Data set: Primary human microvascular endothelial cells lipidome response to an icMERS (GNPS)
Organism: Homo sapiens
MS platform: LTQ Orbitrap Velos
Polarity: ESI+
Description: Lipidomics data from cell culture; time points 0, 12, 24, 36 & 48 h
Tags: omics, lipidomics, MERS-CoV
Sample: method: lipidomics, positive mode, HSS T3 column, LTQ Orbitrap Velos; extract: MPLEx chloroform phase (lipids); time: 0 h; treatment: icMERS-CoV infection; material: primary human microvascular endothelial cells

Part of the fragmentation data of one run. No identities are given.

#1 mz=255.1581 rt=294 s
109.1008 (5), 137.0957 (4), 139.0751 (5), 149.1320 (3), 151.1478 (4), 191.1427 (4), 193.1583 (5), 195.1374 (100), 237.1480 (4), 255.1561 (13)

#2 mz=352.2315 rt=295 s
97.1042 (35), 99.1112 (21), 101.1033 (27), 111.0811 (17), 113.0865 (56), 123.0592 (16), 131.0880 (12), 171.1569 (11), 255.1990 (18), 271.0295 (9), 278.2676 (16), 289.1009 (100), 334.2722 (77), 335.2735 (19)

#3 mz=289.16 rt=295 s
149.0674 (6), 167.1946 (7), 205.2188 (5), 213.2173 (7), 227.1644 (6), 229.1463 (10), 231.1939 (7), 233.1112 (9), 243.2596 (13), 253.2631 (7), 254.2108 (11), 261.2433 (7), 271.1566 (100), 272.2382 (38)

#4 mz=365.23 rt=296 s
123.1406 (9), 249.1849 (11), 277.1606 (10), 293.2439 (9), 295.2062 (12), 305.2837 (22), 306.1804 (10), 307.2460 (31), 320.2515 (91), 329.2578 (13), 333.1839 (8), 347.2195 (79), 348.3202 (23), 365.2297 (100)

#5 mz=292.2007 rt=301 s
131.0688 (13), 169.1182 (15), 209.1923 (78), 210.1740 (28), 219.2262 (7), 221.2430 (18), 222.2278 (14), 229.2562 (19), 233.2943 (9), 235.1696 (8), 247.1689 (14), 257.2449 (16), 274.2361 (69), 275.1732 (100)

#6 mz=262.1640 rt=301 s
96.0106 (8), 114.1477 (7), 129.0909 (10), 148.0753 (11), 149.0598 (39), 150.8721 (7), 159.9292 (8), 188.1065 (18), 202.1215 (50), 204.1016 (21), 216.1462 (26), 230.1174 (100), 244.1426 (23), 244.1681 (19)

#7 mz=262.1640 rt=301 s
99.0588 (16), 109.1273 (23), 111.1452 (16), 113.1153 (10), 127.0864 (12), 139.1140 (17), 149.1224 (16), 185.1831 (15), 202.1930 (10), 217.1837 (51), 227.0602 (57), 230.1517 (16), 244.1208 (47), 245.1106 (100)

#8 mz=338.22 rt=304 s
115.1437 (11), 123.1614 (13), 254.2519 (6), 268.2586 (12), 278.2899 (7), 280.2591 (25), 281.2740 (6), 293.2579 (14), 302.2513 (12), 303.3736 (17), 306.2595 (33), 310.2377 (8), 320.2255 (86), 321.3036 (100)

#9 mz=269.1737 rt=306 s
123.1290 (7), 137.1360 (4), 140.1480 (5), 165.0967 (5), 169.1902 (5), 181.0899 (7), 195.1191 (7), 205.2205 (11), 209.2346 (11), 211.1031 (5), 223.1137 (14), 233.1662 (28), 237.1129 (7), 251.1922 (100)

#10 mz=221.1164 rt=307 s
99.0436 (27), 137.0595 (3), 139.0724 (5), 149.0594 (6), 151.0725 (5), 161.0959 (3), 163.1114 (4), 165.0543 (19), 175.1115 (7), 179.1064 (13), 193.0856 (5), 193.1220 (8), 203.1064 (12), 221.1170 (100)

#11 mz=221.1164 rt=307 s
99.0264 (95), 123.0976 (5), 125.0726 (7), 133.1086 (4), 149.0918 (9), 151.1593 (5), 161.2043 (14), 163.1015 (23), 165.0425 (50), 175.1085 (15), 177.1569 (6), 179.0808 (17), 193.0793 (12), 203.1087 (100)

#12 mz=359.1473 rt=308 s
91.0537 (100), 105.0330 (8), 123.0411 (4), 218.1284 (3), 257.1642 (6), 275.1759 (31), 276.1780 (19), 302.1853 (84), 303.1887 (58), 343.2241 (15), 344.2275 (6)

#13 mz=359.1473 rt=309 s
91.0690 (27), 97.0971 (14), 105.0151 (7), 123.0346 (7), 126.9868 (32), 145.0741 (20), 231.0835 (7), 249.0251 (31), 251.0611 (100), 267.0490 (49), 271.1081 (9), 302.1701 (90), 303.1837 (89), 341.1081 (47)

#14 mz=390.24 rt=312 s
223.0527 (5), 306.1767 (100), 307.1430 (16), 362.2838 (5), 372.2385 (5)

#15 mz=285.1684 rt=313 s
123.0861 (7), 167.1397 (9), 169.1754 (6), 183.0150 (6), 197.0829 (10), 211.1441 (6), 221.1655 (10), 225.1402 (7), 229.1755 (5), 239.1731 (48), 249.1640 (11), 253.2361 (11), 267.1257 (100), 268.1313 (10)

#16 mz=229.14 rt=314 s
96.0917 (87), 123.1394 (4), 137.1542 (5), 155.1387 (15), 156.0856 (53), 169.1699 (100), 171.1482 (6), 173.1525 (6), 183.1624 (23), 187.1932 (5), 193.1405 (17), 201.1977 (7), 211.1009 (63), 212.1797 (16)

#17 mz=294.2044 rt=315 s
123.0701 (26), 137.0403 (15), 157.1074 (12), 159.1207 (15), 177.1815 (12), 179.0682 (19), 221.1002 (22), 222.1047 (14), 235.1216 (14), 237.1399 (17), 249.1277 (12), 259.2649 (16), 277.1313 (100), 278.2127 (29)

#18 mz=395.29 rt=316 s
193.0832 (4), 263.1245 (3), 293.1701 (4), 308.1977 (3), 309.2018 (3), 310.2011 (5), 311.2038 (10), 325.1980 (6), 349.2364 (3), 377.2530 (7), 378.2646 (100)

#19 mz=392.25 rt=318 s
308.1961 (100), 374.2430 (49), 392.2534 (49)

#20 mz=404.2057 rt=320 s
123.0404 (6), 197.1885 (6), 253.1783 (10), 255.1648 (5), 256.1526 (6), 267.2481 (5), 272.2641 (5), 330.2971 (13), 341.2651 (30), 359.1514 (100), 369.2375 (9), 376.4099 (9), 386.2668 (25), 387.1920 (99)

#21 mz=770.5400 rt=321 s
377.3770 (9), 394.1800 (23), 395.1710 (45), 465.2764 (8), 616.9591 (12), 629.7293 (11), 671.8722 (14), 735.4880 (24), 740.4147 (15), 741.3374 (13), 752.6140 (32), 753.6031 (100), 754.6004 (9), 762.5994 (8)

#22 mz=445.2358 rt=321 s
123.0414 (13), 137.0571 (15), 181.0833 (49), 183.0624 (22), 195.0989 (69), 237.1456 (17), 239.1251 (32), 253.1406 (64), 255.1196 (11), 297.1662 (14), 311.1824 (20), 313.1615 (35), 371.2039 (51), 445.2396 (100)

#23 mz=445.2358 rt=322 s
137.0234 (18), 181.0844 (27), 195.1063 (71), 237.1668 (10), 239.2324 (13), 253.1501 (59), 255.1323 (10), 297.2230 (8), 311.2274 (34), 313.2173 (44), 371.2464 (100), 385.2777 (24), 415.3213 (9), 427.3363 (9)

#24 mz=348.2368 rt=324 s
97.1009 (25), 113.0547 (61), 123.1513 (40), 127.0633 (31), 139.1642 (19), 167.0834 (46), 185.1993 (37), 235.2419 (16), 251.2607 (25), 285.1930 (99), 303.2317 (16), 306.2682 (16), 330.2596 (100), 331.2070 (43)

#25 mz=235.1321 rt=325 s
95.0487 (8), 113.0593 (100), 123.0801 (9), 135.0802 (8), 149.0594 (17), 167.0700 (22), 175.1116 (10), 179.0699 (17), 189.1272 (23), 202.1219 (8), 217.0853 (10), 217.1220 (54), 217.1586 (8), 235.1326 (99)

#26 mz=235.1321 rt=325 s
113.0684 (64), 123.0921 (6), 135.1075 (4), 149.0592 (4), 161.1096 (5), 167.0950 (36), 175.1546 (8), 177.2062 (9), 179.0855 (9), 189.1512 (13), 193.2024 (10), 207.2419 (4), 217.1158 (100), 235.1286 (7)

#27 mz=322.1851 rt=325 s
151.0725 (9), 180.9225 (6), 210.1566 (5), 220.1071 (33), 221.1500 (16), 222.1551 (16), 238.1176 (12), 251.1612 (70), 252.1646 (67), 253.2359 (5), 277.1906 (100), 304.1664 (32), 304.2234 (8), 319.2429 (5)

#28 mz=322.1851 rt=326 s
99.0756 (9), 220.1117 (19), 221.2381 (16), 251.2187 (44), 252.2641 (40), 253.2073 (8), 264.1451 (8), 276.2136 (7), 277.1765 (100), 286.3576 (11), 287.2220 (88), 292.3334 (9), 304.2071 (75), 305.1657 (64)

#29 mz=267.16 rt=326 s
121.1442 (6), 123.0714 (21), 127.1015 (7), 139.1601 (7), 167.1746 (7), 169.1014 (15), 193.0674 (9), 197.1617 (5), 207.1297 (8), 209.0987 (29), 221.1400 (13), 231.1431 (19), 235.0805 (5), 249.1361 (100)

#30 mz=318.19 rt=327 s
95.0850 (14), 97.0643 (58), 99.0437 (100), 101.0594 (17), 102.0907 (15), 109.1015 (14), 111.0800 (24), 113.0593 (56), 115.0751 (37), 123.0803 (27), 125.0591 (20), 127.0752 (17), 137.0957 (21), 157.0852 (62)

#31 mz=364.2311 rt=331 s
113.0510 (17), 115.0712 (7), 123.1646 (12), 137.1327 (5), 171.1467 (6), 290.2010 (16), 292.3526 (9), 301.2274 (7), 304.3462 (9), 308.2962 (19), 319.3300 (11), 329.2609 (10), 346.2362 (100), 347.2694 (25)

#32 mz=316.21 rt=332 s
102.1022 (100), 123.1109 (20), 176.1014 (7), 184.1429 (14), 211.1468 (3), 216.1149 (50), 253.2157 (13), 255.1388 (7), 260.1554 (5), 271.2710 (6), 281.1616 (10), 298.1702 (16), 299.1686 (38)

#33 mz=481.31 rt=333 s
123.1412 (14), 157.1112 (16), 181.1701 (10), 215.1444 (13), 249.1396 (10), 369.2690 (32), 387.2889 (44), 393.2705 (13), 405.1984 (99), 407.1245 (12), 421.2122 (18), 423.1870 (79), 463.2941 (56), 464.2501 (100)

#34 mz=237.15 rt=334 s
115.0845 (8), 121.0575 (7), 123.0946 (5), 149.0655 (3), 163.1729 (4), 167.0563 (25), 177.1191 (9), 179.1012 (25), 191.1851 (6), 193.1155 (5), 195.1186 (7), 201.1520 (5), 209.1179 (8), 219.1168 (100)

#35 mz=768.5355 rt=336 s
375.6847 (7), 376.4235 (12), 377.3377 (8), 392.3256 (36), 393.3142 (100), 634.8099 (6), 641.4677 (7), 649.7487 (4), 663.3710 (4), 692.3868 (4), 709.8526 (4), 733.7552 (6), 750.4573 (3), 751.5191 (45)

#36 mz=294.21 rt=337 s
209.1849 (4), 210.1541 (7), 211.2213 (4), 221.1151 (64), 236.1568 (3), 276.1418 (31), 277.1643 (100)

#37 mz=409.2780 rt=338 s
277.2112 (6), 292.2129 (8), 293.2127 (24), 308.2696 (6), 309.2643 (11), 333.3712 (7), 335.2538 (8), 336.1775 (7), 349.3532 (11), 351.2112 (8), 363.1559 (8), 364.1991 (7), 391.2812 (49), 392.2461 (100)

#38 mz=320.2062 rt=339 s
97.0495 (5), 99.0516 (6), 113.0605 (8), 123.0709 (7), 127.0704 (8), 139.0967 (5), 167.1511 (5), 185.0757 (12), 227.0187 (14), 245.0208 (18), 267.2040 (5), 285.1290 (30), 302.2036 (16), 303.1581 (100)

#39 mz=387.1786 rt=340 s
97.0695 (4), 105.0864 (100), 119.0491 (7), 127.0314 (17), 145.0945 (4), 233.0845 (7), 255.1686 (11), 263.0973 (15), 265.1273 (10), 281.1099 (47), 313.2016 (8), 327.2422 (13), 331.1902 (48), 369.2410 (7)

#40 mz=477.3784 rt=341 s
102.1208 (100), 209.0804 (4), 271.2095 (3), 376.2820 (16), 377.2840 (8), 378.3642 (3), 403.2257 (6), 419.2842 (3), 447.3071 (3), 459.3990 (13), 460.3593 (6), 468.4763 (3)

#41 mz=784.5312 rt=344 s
199.0580 (9), 393.3842 (10), 409.3411 (100), 599.5688 (9), 687.8915 (7), 699.2250 (6), 745.9917 (8), 748.4728 (7), 749.6165 (6), 752.3997 (9), 753.7872 (8), 755.1143 (46), 766.4710 (34), 767.5167 (55)

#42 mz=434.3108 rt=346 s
99.0826 (4), 123.1390 (10), 137.0855 (6), 269.2027 (4), 365.2183 (5), 371.2481 (9), 376.2386 (100), 377.1782 (4), 388.2547 (6), 389.2605 (20), 399.2769 (18), 416.3472 (39), 417.3405 (17), 425.3708 (4)

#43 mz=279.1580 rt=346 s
107.0852 (3), 121.1008 (4), 123.0804 (6), 125.0957 (4), 137.0957 (8), 149.0231 (100), 149.0595 (17), 163.1112 (4), 221.1148 (5), 221.1531 (4), 233.1525 (5), 261.1477 (8), 261.1838 (4), 279.1568 (33)

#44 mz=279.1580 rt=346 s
149.0457 (21), 203.2498 (6), 205.0608 (100), 219.2289 (4), 221.1886 (7), 233.2740 (4), 243.2438 (4), 261.2106 (34)

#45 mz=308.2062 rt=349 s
207.1149 (100), 208.1974 (4), 224.1448 (47), 225.1975 (11), 248.2056 (3), 250.1969 (4), 252.1311 (4), 262.2224 (3), 266.2295 (3), 272.1432 (5), 273.2428 (4), 276.2921 (3), 290.2016 (48), 291.1740 (30)

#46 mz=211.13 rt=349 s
83.0960 (5), 109.0922 (13), 123.0935 (10), 127.0716 (8), 137.1728 (9), 141.0867 (8), 147.1319 (25), 151.1062 (13), 153.0586 (6), 155.1477 (5), 165.1810 (43), 169.0833 (8), 175.1411 (14), 193.1126 (100)

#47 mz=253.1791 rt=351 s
113.1299 (4), 123.0860 (8), 175.1704 (5), 177.1236 (4), 179.0890 (4), 183.0773 (18), 189.1786 (4), 193.1843 (10), 195.1050 (17), 207.1847 (8), 211.1122 (5), 217.1285 (12), 221.0983 (9), 235.1370 (100)

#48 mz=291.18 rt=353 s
139.0725 (3), 149.0594 (9), 221.1506 (100), 273.1477 (4), 273.1849 (4)

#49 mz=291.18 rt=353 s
123.1427 (5), 149.1629 (8), 179.1044 (9), 209.1131 (10), 221.1570 (100), 231.1603 (7), 233.2067 (9), 235.1481 (36), 245.2221 (8), 249.1741 (4), 255.2587 (6), 263.1949 (5), 273.1960 (61), 274.1920 (9)

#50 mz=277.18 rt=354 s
137.0872 (7), 149.0995 (12), 155.1186 (16), 165.1219 (6), 193.1210 (6), 203.0654 (12), 217.2010 (9), 219.1622 (14), 221.1289 (91), 231.1429 (7), 235.1617 (6), 241.1727 (5), 249.1902 (8), 259.1949 (100)

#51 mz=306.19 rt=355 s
113.1326 (10), 123.1585 (7), 222.1357 (11), 233.1489 (10), 234.2510 (9), 246.1968 (14), 248.2678 (9), 260.2300 (12), 270.2762 (12), 271.1505 (18), 274.2087 (10), 278.2563 (8), 288.2266 (100), 289.1723 (45)

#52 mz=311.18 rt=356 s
123.0859 (11), 149.1834 (6), 193.1814 (5), 195.1306 (17), 213.1270 (5), 237.1553 (11), 251.1750 (13), 253.1959 (10), 255.1646 (7), 265.1914 (11), 275.2443 (12), 279.2105 (8), 283.2103 (6), 293.2249 (100)

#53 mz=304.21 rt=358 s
113.0606 (4), 117.8880 (4), 132.1022 (5), 182.1174 (14), 192.1365 (4), 192.7855 (4), 220.1061 (5), 233.1504 (29), 234.1540 (63), 251.9209 (4), 273.9604 (4), 276.1791 (17), 277.1809 (100), 286.1839 (7)

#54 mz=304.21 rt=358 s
113.0858 (11), 139.1666 (11), 141.0355 (8), 169.1347 (13), 211.1478 (37), 233.1606 (13), 234.1799 (28), 237.1638 (10), 251.1516 (12), 269.2012 (28), 272.2668 (10), 277.2879 (28), 286.2338 (65), 287.1346 (100)

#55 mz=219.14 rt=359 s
107.1462 (4), 123.1384 (8), 135.1207 (13), 149.1104 (19), 159.1195 (9), 161.1213 (19), 163.1451 (12), 173.1036 (18), 175.2195 (10), 177.1281 (22), 191.1121 (25), 192.2177 (9), 201.1170 (100), 202.1777 (4)

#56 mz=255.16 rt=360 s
99.1019 (3), 113.0803 (5), 123.0989 (5), 137.1037 (5), 138.1478 (11), 154.1196 (4), 181.1987 (4), 191.2157 (5), 195.1582 (22), 197.1352 (5), 209.1562 (12), 219.2355 (13), 227.1165 (5), 237.1943 (100)

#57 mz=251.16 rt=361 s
123.0703 (37), 129.0409 (5), 149.0574 (11), 167.0987 (12), 175.0614 (9), 187.1355 (8), 191.1497 (14), 193.1965 (10), 195.1353 (8), 205.1248 (11), 209.1361 (44), 215.1073 (15), 223.1959 (6), 233.1219 (100)

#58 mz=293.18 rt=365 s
101.0838 (14), 123.0797 (3), 193.1878 (3), 209.1158 (15), 210.1138 (5), 217.1728 (4), 219.1832 (2), 233.1471 (4), 235.1711 (7), 239.1530 (3), 247.1700 (4), 257.1516 (7), 275.2076 (35), 293.1796 (100)

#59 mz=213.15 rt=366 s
138.1284 (4), 139.1830 (5), 153.1666 (8), 155.1837 (7), 157.1582 (3), 167.1047 (24), 177.1297 (10), 185.0639 (31), 195.1880 (100), 196.1473 (4)

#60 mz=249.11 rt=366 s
99.0583 (9), 127.0555 (36), 135.0804 (6), 149.0363 (60), 161.1461 (6), 175.1037 (16), 179.1303 (6), 189.1178 (18), 191.1262 (8), 193.1888 (6), 203.1014 (21), 207.1159 (6), 221.0828 (31), 231.1410 (100)

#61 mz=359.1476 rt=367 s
91.0537 (100), 105.0331 (8), 302.1855 (44), 303.1889 (26)

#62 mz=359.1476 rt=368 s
91.0507 (27), 97.0397 (13), 105.0154 (6), 127.0281 (32), 145.0402 (23), 200.9698 (5), 219.0879 (7), 231.0378 (9), 249.0465 (34), 251.0760 (100), 267.0715 (50), 302.2320 (60), 303.2094 (59), 341.1262 (42)

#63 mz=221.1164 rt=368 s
99.0437 (25), 137.0595 (4), 149.0594 (5), 151.0732 (1), 151.1116 (1), 163.1114 (2), 165.0543 (23), 175.1115 (4), 179.1063 (12), 193.0856 (5), 193.1220 (8), 203.1064 (9), 203.1423 (1), 221.1169 (100)

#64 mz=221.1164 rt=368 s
99.0460 (100), 149.1092 (8), 161.1345 (6), 163.1511 (12), 165.0549 (67), 175.1418 (7), 179.1769 (15), 193.1581 (12), 203.1371 (65)

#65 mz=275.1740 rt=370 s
135.1783 (6), 149.1026 (15), 153.0915 (28), 169.0581 (7), 201.1226 (10), 215.2536 (17), 217.2306 (15), 219.1162 (100), 229.1714 (23), 233.2000 (12), 239.1777 (10), 247.2354 (16), 257.1530 (96), 258.1782 (16)

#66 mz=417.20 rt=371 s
255.1087 (9), 315.2799 (6), 329.1767 (20), 357.2979 (12), 359.2227 (8), 370.3210 (7), 371.2950 (10), 372.2031 (15), 381.2716 (9), 382.2557 (9), 385.3251 (8), 387.2834 (10), 399.2815 (100), 400.2935 (21)

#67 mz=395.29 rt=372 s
123.1164 (3), 140.1426 (4), 193.0821 (4), 263.1591 (3), 281.1709 (7), 308.1963 (4), 309.2029 (4), 310.2026 (8), 311.2067 (13), 325.1953 (4), 335.2151 (4), 350.2058 (5), 377.2517 (13), 378.2647 (100)

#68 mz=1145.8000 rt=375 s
519.3653 (63), 708.2791 (42), 712.6877 (73), 756.4446 (52), 850.8768 (48), 899.7156 (38), 913.7542 (70), 940.6370 (74), 963.1351 (40), 1003.7159 (43), 1046.6394 (49), 1108.6630 (41), 1114.0543 (73), 1128.7914 (100)

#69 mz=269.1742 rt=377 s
109.1199 (6), 123.0979 (17), 127.1580 (5), 138.1407 (5), 195.1320 (16), 209.2629 (8), 211.2307 (6), 213.1490 (3), 223.1880 (11), 233.2416 (20), 237.1710 (7), 251.2090 (100), 252.2490 (4), 254.1130 (7)

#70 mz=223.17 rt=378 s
123.1079 (8), 127.1186 (6), 147.1234 (22), 149.1729 (9), 153.0823 (5), 161.1451 (6), 163.1395 (9), 165.1369 (23), 167.1223 (7), 177.1494 (12), 181.1675 (9), 187.1534 (16), 191.1309 (6), 205.1438 (100)

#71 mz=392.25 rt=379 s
308.1959 (100), 374.2427 (49), 392.2531 (51)

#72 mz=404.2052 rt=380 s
251.1000 (3), 253.1878 (5), 341.2070 (11), 359.1652 (100), 369.2577 (3), 376.3433 (3), 387.2247 (42)

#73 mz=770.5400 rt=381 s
377.1591 (14), 393.3628 (52), 394.3488 (87), 395.2373 (100), 487.1254 (12), 582.9814 (12), 629.5199 (11), 725.4114 (14), 739.6600 (16), 740.5685 (33), 741.4799 (26), 752.6586 (58), 753.5699 (89), 762.1183 (12)

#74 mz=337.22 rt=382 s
123.0689 (6), 195.2241 (5), 221.2125 (4), 235.2889 (4), 253.1161 (6), 267.2184 (8), 277.1978 (9), 279.1842 (14), 291.2392 (8), 292.1990 (14), 301.3330 (9), 319.1982 (100), 320.2094 (73), 337.2184 (33)

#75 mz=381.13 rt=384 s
193.1863 (10), 265.2606 (18), 266.2164 (10), 267.2955 (16), 309.2123 (36), 310.3062 (69), 311.3192 (26), 321.1546 (20), 335.2902 (23), 336.2852 (23), 345.3370 (12), 362.2993 (10), 363.2934 (100), 364.1942 (10)

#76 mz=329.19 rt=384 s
98.9837 (100), 174.9918 (29), 176.9888 (13), 252.9962 (4), 311.1544 (3)

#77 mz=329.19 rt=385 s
174.9905 (11), 177.0283 (6), 207.1274 (5), 213.0493 (5), 251.0737 (52), 252.9734 (100), 255.1419 (8), 269.1456 (8), 271.1964 (5), 273.2348 (4), 283.2561 (5), 311.1627 (38), 312.2075 (8), 314.3293 (4)

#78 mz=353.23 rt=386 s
221.2491 (13), 231.1051 (9), 235.2018 (10), 237.2281 (9), 251.1354 (15), 269.1750 (14), 279.1646 (16), 293.1839 (17), 295.1297 (19), 307.2903 (16), 317.1918 (17), 321.2401 (11), 335.2661 (100), 336.3493 (20)

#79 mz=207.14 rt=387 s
57.0885 (14), 109.1128 (7), 123.1456 (13), 133.1507 (7), 137.0826 (9), 147.0622 (7), 149.0250 (43), 151.1493 (19), 161.1081 (16), 163.0791 (13), 165.1378 (20), 179.1009 (16), 189.1150 (100), 207.1435 (27)

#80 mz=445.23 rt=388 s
181.0370 (25), 197.2202 (22), 239.2237 (33), 253.1839 (24), 255.1201 (62), 269.1745 (41), 313.1600 (40), 329.1854 (100), 371.2084 (60), 385.3352 (20), 387.2737 (32), 427.4135 (88), 428.3589 (45), 429.1711 (50)

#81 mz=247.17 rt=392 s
125.0786 (9), 135.1720 (8), 149.0823 (17), 173.1416 (11), 175.1749 (5), 177.1002 (10), 187.1401 (13), 189.1538 (28), 191.1391 (43), 201.1516 (29), 203.1607 (11), 205.1383 (20), 219.1506 (31), 229.1684 (100)

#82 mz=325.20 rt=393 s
123.0894 (12), 127.0871 (7), 137.1284 (12), 139.1290 (5), 179.1024 (9), 225.2036 (5), 251.1505 (7), 265.1105 (8), 267.1743 (16), 279.2304 (20), 289.2373 (14), 293.2170 (18), 307.2465 (100), 308.2134 (7)

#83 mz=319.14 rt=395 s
149.1782 (10), 185.1548 (9), 213.0792 (7), 233.2065 (9), 249.2209 (33), 251.2339 (12), 259.2455 (12), 261.2024 (16), 263.1562 (9), 273.1317 (87), 277.2158 (15), 283.2260 (16), 301.2036 (100), 302.2016 (27)

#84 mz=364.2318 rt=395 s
138.0914 (4), 140.1431 (95), 209.1511 (12), 218.7760 (3), 224.1858 (21), 225.1884 (5), 250.2032 (5), 251.1966 (6), 280.1643 (17), 292.2010 (13), 304.2209 (4), 305.2067 (6), 308.1965 (17), 346.2480 (100)

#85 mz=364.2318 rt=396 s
140.1653 (10), 224.2790 (6), 280.2390 (6), 292.2180 (15), 304.3607 (7), 305.3245 (4), 306.2065 (5), 308.2113 (10), 318.3149 (3), 319.1520 (6), 329.2504 (5), 332.3014 (6), 346.2938 (100), 347.3232 (21)

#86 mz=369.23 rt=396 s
105.0695 (100), 119.0488 (8), 123.0412 (4), 149.0595 (4), 177.0883 (5), 179.1047 (4), 183.0626 (6), 185.0959 (6), 235.1298 (5), 237.1096 (5), 295.1517 (8), 309.1679 (4), 309.2029 (8), 313.1199 (6)

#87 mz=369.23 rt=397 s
105.0563 (53), 123.0657 (14), 179.1403 (10), 237.1187 (16), 249.2188 (14), 295.1863 (29), 309.1595 (41), 311.3160 (23), 313.1171 (53), 323.2788 (14), 333.2270 (16), 337.3021 (11), 351.2786 (100), 352.2307 (34)

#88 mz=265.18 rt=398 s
123.1157 (12), 127.0877 (9), 137.1020 (9), 149.1518 (11), 151.1118 (8), 189.1671 (10), 191.1452 (6), 205.1508 (9), 207.1835 (14), 209.1381 (7), 219.1622 (29), 229.2024 (17), 233.1484 (28), 247.1928 (100)

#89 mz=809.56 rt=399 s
398.4194 (23), 432.4518 (15), 433.2515 (24), 434.2043 (100), 624.4313 (20), 713.3594 (12), 749.4337 (29), 751.6045 (17), 777.3003 (18), 779.0519 (29), 791.4725 (82), 792.5003 (87), 793.5622 (30), 800.6929 (62)

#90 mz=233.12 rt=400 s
111.1408 (17), 123.1275 (6), 135.1095 (16), 137.1093 (7), 149.1258 (24), 161.1590 (5), 163.1516 (12), 173.1496 (9), 175.1756 (13), 187.2187 (24), 189.2146 (15), 191.1507 (26), 205.1544 (47), 215.1613 (100)

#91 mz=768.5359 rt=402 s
213.1169 (3), 293.3397 (4), 374.3430 (6), 376.3561 (26), 377.3757 (8), 392.2385 (76), 393.2861 (100), 540.3416 (5), 648.3771 (4), 720.2061 (4), 738.4830 (6), 750.9117 (13), 751.5522 (42), 760.6936 (10)
